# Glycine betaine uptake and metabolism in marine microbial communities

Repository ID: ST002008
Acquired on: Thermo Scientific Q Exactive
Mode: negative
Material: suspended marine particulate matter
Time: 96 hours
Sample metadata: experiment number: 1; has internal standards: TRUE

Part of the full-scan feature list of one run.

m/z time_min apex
114.019 1.10 1.4e5
109.941 1.10 1.1e5
120.056 1.12 4.8e5
130.040 1.12 4.4e5
121.051 1.12 4.1e5
105.045 1.12 3.5e5
171.067 1.12 3.5e5
133.051 1.12 3.0e5
157.051 1.12 2.6e5
150.066 1.12 2.4e5
147.067 1.12 2.4e5
175.062 1.12 1.2e5
166.957 1.12 1.1e5
228.091 1.13 1.6e5
141.000 1.26 1.4e5
143.915 1.26 1.2e5
228.087 1.27 1.9e5
146.024 1.27 1.2e5
144.056 1.29 1.2e5
61.027 1.31 3.4e5
162.066 1.31 1.8e5
154.087 1.31 1.4e5
180.957 1.31 1.3e5
118.040 1.34 2.5e5
82.040 1.35 4.8e5
109.941 1.35 1.1e5
96.008 1.37 1.4e5
60.957 1.38 2.5e5
60.974 1.38 1.7e5
60.980 1.40 6.6e5
61.027 1.40 3.6e5
61.005 1.40 2.8e5
145.051 1.42 6.6e5
82.040 1.42 6.3e5
82.029 1.42 5.5e5
68.013 1.42 4.5e5
92.024 1.42 4.3e5
148.051 1.42 3.9e5
111.055 1.42 2.9e5
124.051 1.42 2.4e5
110.035 1.42 1.7e5
61.010 1.42 1.2e5
227.202 1.46 1.6e5
166.957 1.48 1.0e5
146.965 1.50 1.9e5
228.077 1.51 1.8e5
256.236 1.53 3.2e5
188.939 1.56 2.7e5
129.091 1.57 9.3e4
143.915 1.62 9.3e4
228.932 1.64 3.4e5
61.011 1.64 1.7e5
311.169 1.64 1.5e5
283.637 1.65 1.1e5
336.327 1.67 1.1e5
112.985 1.68 1.1e5
91.029 1.70 6.6e5
82.040 1.70 6.2e5
92.024 1.70 4.4e5
133.051 1.70 3.3e5
68.013 1.70 3.0e5
136.051 1.70 2.8e5
163.062 1.70 2.5e5
110.035 1.70 2.0e5
99.019 1.70 1.7e5
124.051 1.70 1.5e5
95.024 1.70 1.3e5
96.959 1.70 9.0e4
61.017 1.72 1.8e5
134.035 1.73 2.1e5
317.140 1.73 2.0e5
111.055 1.73 1.8e5
65.997 1.73 1.7e5
107.024 1.73 1.3e5
180.957 1.75 1.2e5
334.897 1.75 1.0e5
228.071 1.76 2.2e5
144.964 1.76 1.6e5
146.024 1.80 1.1e5
209.067 1.81 3.0e5
63.999 1.83 1.7e5
90.970 1.83 1.3e5
228.066 1.84 2.3e5
96.008 1.84 1.1e5
162.959 1.86 3.1e5
109.941 1.86 8.8e4
120.056 1.89 3.8e5
241.144 1.89 1.3e5
165.040 1.89 8.2e4
247.170 1.92 6.6e5
123.055 1.92 4.1e5
81.045 1.92 3.3e5
121.051 1.92 3.3e5
118.991 1.92 2.1e5
112.985 1.92 1.2e5
80.916 1.92 1.1e5
245.936 1.94 5.3e5
162.982 1.94 5.0e5
165.978 1.94 3.4e5
60.974 1.94 1.5e5
207.106 1.94 1.3e5
215.165 1.94 1.3e5
61.027 1.95 3.4e5
289.181 1.97 2.1e5
145.051 1.98 4.6e5
334.211 1.98 1.4e5
221.155 1.98 1.3e5
479.791 2.00 2.5e5
305.176 2.00 2.3e5
132.056 2.02 6.4e5
60.967 2.03 2.2e5
307.192 2.03 2.0e5
187.133 2.05 2.9e5
61.017 2.05 2.6e5
185.154 2.05 2.3e5
253.145 2.08 2.2e5
72.008 2.10 1.6e5
173.118 2.11 6.0e5
333.208 2.11 5.3e5
209.095 2.11 2.8e5
205.159 2.11 2.7e5
191.987 2.11 9.3e4
137.940 2.13 3.7e5
146.965 2.13 1.2e5
231.974 2.16 6.4e5
61.115 2.17 6.8e5
165.019 2.17 1.7e5
177.091 2.17 1.5e5
60.870 2.19 6.7e5
235.985 2.19 3.1e5
61.027 2.19 2.7e5
349.202 2.19 2.0e5
61.991 2.19 1.4e5
90.970 2.19 1.4e5
138.019 2.19 1.2e5
60.979 2.20 2.2e5
205.123 2.20 2.2e5
228.061 2.20 2.2e5
199.133 2.20 1.5e5
65.013 2.22 4.3e5
148.051 2.22 1.7e5
110.035 2.22 1.5e5
223.134 2.22 1.4e5
159.102 2.24 4.3e5
164.035 2.25 1.6e5
87.008 2.25 9.9e4
157.015 2.27 5.0e5
112.984 2.27 3.3e5
185.027 2.28 2.2e5
61.037 2.28 1.4e5
112.998 2.28 1.4e5
201.113 2.28 1.2e5
92.049 2.30 1.4e5
146.024 2.31 1.2e5
61.005 2.33 2.0e5
61.027 2.35 2.5e5
81.045 2.35 2.2e5
155.071 2.35 1.4e5
351.218 2.36 3.8e5
163.062 2.38 3.6e5
131.035 2.38 3.4e5
157.051 2.38 2.6e5
150.066 2.38 2.5e5
227.201 2.38 1.5e5
199.007 2.39 3.0e5
213.074 2.39 2.3e5
215.165 2.39 1.3e5
228.056 2.41 2.3e5
196.097 2.41 1.4e5
95.024 2.41 1.2e5
201.022 2.42 4.4e5
145.086 2.42 3.6e5
369.213 2.42 2.3e5
99.019 2.42 1.6e5
281.249 2.42 1.2e5
146.965 2.42 9.1e4
180.033 2.44 4.1e5
325.186 2.44 2.9e5
239.140 2.44 1.3e5
202.123 2.45 3.2e5
185.118 2.45 2.1e5
191.031 2.45 1.4e5
365.198 2.45 1.4e5
137.023 2.45 1.3e5
187.097 2.45 1.3e5
243.171 2.45 1.1e5
61.004 2.47 2.5e5
61.998 2.47 1.9e5
181.991 2.47 1.0e5
171.011 2.48 5.6e5
201.149 2.48 2.5e5
129.055 2.48 2.0e5
175.097 2.50 5.3e5
281.161 2.50 2.5e5
214.081 2.50 1.8e5
60.957 2.51 2.2e5
138.019 2.51 1.5e5
146.024 2.51 8.8e4
173.118 2.53 1.8e5
141.000 2.53 1.6e5
